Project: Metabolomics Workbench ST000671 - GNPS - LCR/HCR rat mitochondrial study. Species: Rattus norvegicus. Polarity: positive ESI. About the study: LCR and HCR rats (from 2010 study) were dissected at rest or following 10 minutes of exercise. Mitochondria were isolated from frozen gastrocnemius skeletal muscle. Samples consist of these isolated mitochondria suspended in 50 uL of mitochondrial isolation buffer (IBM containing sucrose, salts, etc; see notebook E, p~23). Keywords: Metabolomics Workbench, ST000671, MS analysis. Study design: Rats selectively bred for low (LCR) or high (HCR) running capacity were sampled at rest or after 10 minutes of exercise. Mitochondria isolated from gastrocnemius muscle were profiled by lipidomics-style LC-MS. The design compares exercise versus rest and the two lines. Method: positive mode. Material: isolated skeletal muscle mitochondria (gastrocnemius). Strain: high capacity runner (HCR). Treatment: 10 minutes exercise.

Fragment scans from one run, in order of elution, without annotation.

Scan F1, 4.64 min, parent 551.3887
57.0706   147
551.3909   1000

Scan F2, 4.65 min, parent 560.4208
88.1116   157
403.2336   106
515.3601   40
560.4225   1000

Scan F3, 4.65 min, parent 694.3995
74.0974   68
215.1313   32
223.0529   17
279.1131   43
335.1779   33
453.1219   23
509.1861   90
565.2120   17
565.2482   51
579.5347   199
621.3112   758
694.4002   1000

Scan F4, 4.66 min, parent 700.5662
133.0842   50
209.1207   10
233.1857   16
269.0919   18
270.0993   35
277.2149   57
429.1612   15
459.2886   15
459.3098   15
515.3559   151
571.4013   43
580.5327   35
602.5129   40
627.4842   85
627.5151   18
640.3008   68
683.5499   80
700.5662   1000

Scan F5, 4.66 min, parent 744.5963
122.0830   14
123.0550   16
124.0573   11
133.0910   18
177.1065   11
177.1240   11
277.2041   20
447.2606   53
559.3861   115
615.4440   64
621.2853   20
621.3268   35
622.3154   76
643.2773   92
643.3101   38
727.5488   32
727.5861   61
744.5963   1000

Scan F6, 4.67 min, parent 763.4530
143.1177   127
143.1538   1000
605.2229   44
643.2948   51
703.2915   294
703.3243   65
763.4636   525

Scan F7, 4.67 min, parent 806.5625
125.0020   8
184.0738   165
185.1694   8
186.1605   23
399.2642   6
621.2980   21
643.2972   5
644.3071   33
647.5021   51
665.5093   31
788.5485   174
789.5254   12
803.9911   12
806.5635   1000

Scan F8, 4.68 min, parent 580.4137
209.1227   68
225.1786   70
289.2570   64
380.7697   73
580.4137   1000

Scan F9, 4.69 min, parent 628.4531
57.0701   11
133.0641   17
161.0573   14
263.1092   9
273.1827   92
293.1226   6
293.1468   49
369.1844   29
405.2739   8
481.3050   78
593.4203   191
628.4615   1000

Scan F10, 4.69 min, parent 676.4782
121.0658   29
163.1049   45
165.0879   34
177.1089   47
221.1189   40
233.1884   47
235.1360   14
253.1461   14
261.2220   14
277.2234   155
285.1536   45
289.2114   113
435.2361   93
547.3742   21
557.1606   42
616.1510   66
616.1758   319
676.4771   1000

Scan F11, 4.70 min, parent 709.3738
88.0769   36
88.1129   1000
89.1161   124
277.2124   35
509.1870   32
621.3032   97
622.3236   52
643.2895   62

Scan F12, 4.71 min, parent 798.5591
184.0730   245
639.4888   24
657.5161   32
780.5555   636
781.5423   30
798.5532   1000

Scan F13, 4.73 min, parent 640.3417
223.0522   25
224.0560   21
280.1185   23
336.1817   26
337.1832   20
454.1246   42
455.1302   41
509.1860   22
510.1891   118
511.1927   194
566.2502   61
567.2548   170
622.3141   106
623.3170   1000
640.3435   162

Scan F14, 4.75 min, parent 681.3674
223.0518   42
271.2050   40
279.1150   49
335.1776   64
453.1238   85
509.1862   317
565.2485   246
621.3107   1000
681.3736   40

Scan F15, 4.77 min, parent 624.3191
223.0508   23
224.0532   22
225.0547   18
272.2086   14
274.2209   21
279.1151   18
280.1164   23
336.1823   17
337.1825   33
454.1276   17
455.1293   27
456.1258   38
510.1823   24
511.1916   109
512.1938   173
567.2532   32
568.2543   133
624.3187   1000

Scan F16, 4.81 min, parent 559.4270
558.9066   449
559.3979   557
559.4274   1000
559.4736   38

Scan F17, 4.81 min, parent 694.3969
74.0976   81
223.0520   12
509.1870   69
565.2322   33
579.5343   373
621.3078   396
694.4042   1000

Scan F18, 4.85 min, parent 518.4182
83.0870   155
100.1150   324
518.4221   1000

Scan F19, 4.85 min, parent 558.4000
57.0697   12
113.1271   16
121.0616   42
121.0727   21
131.0690   9
165.0901   10
175.1085   20
233.1900   18
277.2064   19
277.2193   10
317.1365   27
429.3074   16
558.4043   1000

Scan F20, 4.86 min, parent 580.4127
57.0718   12
103.0418   9
121.0658   20
131.0731   20
133.0869   10
147.0769   12
165.0913   19
177.1093   9
233.1904   8
277.2086   11
321.2405   12
431.7455   13
487.8142   65
555.3500   10
580.4126   1000

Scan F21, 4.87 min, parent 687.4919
627.3105   1000
627.3636   238
645.2966   69
645.3378   276
646.2722   172
687.4926   635

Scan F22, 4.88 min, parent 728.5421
100.1120   33
137.1341   11
185.0752   6
429.3835   68
711.4877   38
728.5495   1000

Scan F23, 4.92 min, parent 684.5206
100.1118   60
568.2418   20
624.3130   21
643.2932   708
682.3306   15
684.5139   1000

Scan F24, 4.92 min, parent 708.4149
88.0766   14
88.1130   187
133.0851   16
165.0934   6
177.1100   11
221.1405   8
233.1910   16
277.2177   28
303.2289   7
321.2432   9
579.3446   17
691.4633   98
706.1305   6
708.4138   1000

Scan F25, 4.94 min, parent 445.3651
209.1106   77
234.1913   41
315.1873   378
316.1585   142
316.1799   355
399.3731   373
417.3748   245
428.3094   1000

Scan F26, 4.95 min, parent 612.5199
121.0620   37
133.0879   59
165.0898   33
177.1109   23
315.1743   23
315.1819   88
315.1930   90
427.3010   123
427.3133   120
483.3562   37
483.3935   37
595.3077   62
595.4994   186
612.5258   1000

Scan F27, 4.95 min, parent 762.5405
147.0799   52
179.0736   29
184.0709   65
313.2753   94
399.2470   85
573.4857   707
573.5144   77
621.5178   27
745.5090   334
762.5450   1000

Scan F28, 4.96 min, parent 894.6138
184.0754   582
277.2193   1000
648.5045   218

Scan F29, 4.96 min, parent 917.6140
277.2184   11
898.5615   20
917.6175   1000

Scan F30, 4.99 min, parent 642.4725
105.0724   115
199.1454   49
199.1603   37
277.2106   22
287.1999   15
505.3577   58
625.3863   65
625.4052   320
625.4415   130
642.4772   1000

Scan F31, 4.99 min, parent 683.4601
59.0633   308
610.2857   220
623.3048   1000
623.3483   111
666.4468   115

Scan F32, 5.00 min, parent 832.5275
184.0714   35
219.1726   125
220.1779   43
647.3184   17
647.5082   195
832.5248   1000

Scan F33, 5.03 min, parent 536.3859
57.0723   17
233.1940   10
277.2120   42
281.0533   21
503.0976   42
534.6757   44
536.3845   1000

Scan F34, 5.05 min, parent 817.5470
163.1118   60
179.1071   50
203.1403   9
217.1542   10
219.1740   231
364.1865   57
452.2344   9
470.2255   91
526.2896   45
538.2980   15
576.2692   76
582.3490   52
632.3323   144
688.3950   306
744.4550   124
800.5266   84
800.5510   53
817.5458   1000

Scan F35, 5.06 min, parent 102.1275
60.0457   224
60.0847   197
102.1293   1000

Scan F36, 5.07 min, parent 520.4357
88.1125   323
371.1024   90
520.4376   1000

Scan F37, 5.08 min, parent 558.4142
57.0711   17
91.0556   7
93.0700   9
119.0536   8
121.0656   51
149.0951   9
165.0915   144
177.0906   24
179.0717   74
233.1886   7
277.2218   50
291.1972   8
317.1371   301
558.4136   1000

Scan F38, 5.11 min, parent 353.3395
59.0621   462
69.0706   1000
232.9206   459

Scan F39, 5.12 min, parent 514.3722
100.1124   69
119.0852   23
221.1535   63
415.2096   87
514.3787   1000

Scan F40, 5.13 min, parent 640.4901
89.0558   23
100.1036   24
100.1159   41
454.1264   52
511.1861   338
567.2458   116
567.2729   19
623.3183   930
640.4878   1000

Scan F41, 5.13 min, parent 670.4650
100.1128   196
385.3001   384
653.4210   500
653.4457   1000
653.5245   750

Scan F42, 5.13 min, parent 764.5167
143.1524   72
144.1584   37
277.2057   17
345.2396   19
364.2451   20
383.2564   85
389.2790   20
401.2706   34
453.3252   29
555.8678   48
575.5029   307
579.5246   62
746.5014   37
746.5276   37
746.5402   19
747.5226   47
747.5341   65
764.5266   1000

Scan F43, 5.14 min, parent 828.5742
184.0691   53
277.2122   22
438.1907   54
741.4263   70
769.4435   54
785.4744   73
828.5637   1000

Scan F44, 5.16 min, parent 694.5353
253.2525   64
579.5380   1000
621.3170   53
677.4957   42
677.6041   28

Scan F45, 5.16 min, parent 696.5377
253.2110   89
581.5392   241
679.4350   53
696.5300   1000

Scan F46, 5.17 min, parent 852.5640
184.0719   107
416.1501   15
575.4996   716
596.2259   18
765.4353   38
765.4487   23
765.4671   30
808.4974   15
808.5276   20
834.6057   38
835.5396   134
835.5588   26
846.5614   26
849.7994   21
852.5673   1000

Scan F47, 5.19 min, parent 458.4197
57.0810   12
156.1336   15
174.1474   93
325.3100   146
398.2973   47
458.4183   1000

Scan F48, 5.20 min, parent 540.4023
261.1922   31
273.1811   125
505.3671   43
540.4071   1000

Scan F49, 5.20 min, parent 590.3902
89.0631   29
166.0906   40
209.1194   22
254.1384   49
348.1841   57
349.1909   57
590.3951   1000

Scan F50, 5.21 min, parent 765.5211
364.2542   29
575.5129   168
576.5046   1000
580.5573   28
705.2956   30
747.5374   42
748.5212   125
765.5300   694

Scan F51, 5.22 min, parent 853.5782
184.0728   1000
185.0768   208
421.2636   71
576.5009   249
656.4390   89
836.5428   300

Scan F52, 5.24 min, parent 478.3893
88.0781   46
88.1139   710
478.3892   1000

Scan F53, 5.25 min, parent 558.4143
151.0760   414
190.0133   464
317.1260   1000
317.1523   200
475.0087   734

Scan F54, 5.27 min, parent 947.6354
785.4512   1000

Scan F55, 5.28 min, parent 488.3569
87.0440   15
89.0614   36
133.0869   56
147.0868   13
149.1007   20
165.0858   71
177.1118   22
233.1908   25
253.1386   17
277.2205   141
321.2401   30
359.2079   254
471.3289   473
488.3611   1000

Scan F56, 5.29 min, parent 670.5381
100.1133   53
119.0846   48
457.3119   12
519.3672   10
533.3558   5
533.3656   8
653.4420   234
653.4989   8
653.5215   13
668.2907   8
670.5406   1000

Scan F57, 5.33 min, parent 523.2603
107.0436   62
159.0171   692
159.0803   1000
215.0833   236

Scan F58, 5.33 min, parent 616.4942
88.1186   820
133.0842   755
233.1874   1000

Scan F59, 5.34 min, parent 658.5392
88.1117   133
559.3945   41
658.5402   1000

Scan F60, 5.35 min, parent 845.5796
382.1713   44
758.3982   23
760.5648   23
785.4616   1000
786.5076   23
828.4684   24

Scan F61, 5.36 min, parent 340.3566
57.0698   7
100.1050   29
211.0968   83
340.3588   1000

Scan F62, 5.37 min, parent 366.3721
88.1114   130
88.1182   25
198.1794   57
279.0961   743
331.3322   49
349.3539   415
366.3757   1000

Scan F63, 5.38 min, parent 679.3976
59.0641   89
679.3885   1000

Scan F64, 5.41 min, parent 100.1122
53.0425   105
55.0565   1000
83.0870   863
100.1148   975

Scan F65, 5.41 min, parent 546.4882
55.0588   30
83.0876   86
100.1127   1000
121.0601   30
165.0852   104
179.1024   54
209.1168   29
277.2112   67
417.2190   371
529.3430   93

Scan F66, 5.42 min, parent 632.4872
121.0686   12
147.0820   40
165.0907   98
191.0995   30
503.3220   73
615.4228   217
632.4823   1000

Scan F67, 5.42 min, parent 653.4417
119.0856   195
653.4409   1000

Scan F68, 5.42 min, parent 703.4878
184.0749   58
703.4907   1000

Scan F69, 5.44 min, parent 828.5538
184.0726   132
551.5036   121
645.4726   29
769.4644   19
810.5905   11
811.5186   9
811.5398   16
828.5488   1000

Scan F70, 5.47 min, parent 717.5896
125.0001   19
184.0700   370
717.5837   1000

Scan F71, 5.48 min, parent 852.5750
86.0974   16
184.0691   58
233.1877   26
277.2220   76
575.4890   27
669.4941   74
792.4983   32
834.5656   16
834.6390   16
852.5764   1000

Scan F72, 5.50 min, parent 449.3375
59.0628   217
59.0695   54
320.2316   63
449.3413   1000

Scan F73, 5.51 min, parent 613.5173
95.0837   8
281.0512   50
327.2771   12
327.2907   53
327.2996   30
613.5145   1000

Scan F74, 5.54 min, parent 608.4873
99.0439   17
253.2090   109
283.1776   59
608.4887   1000
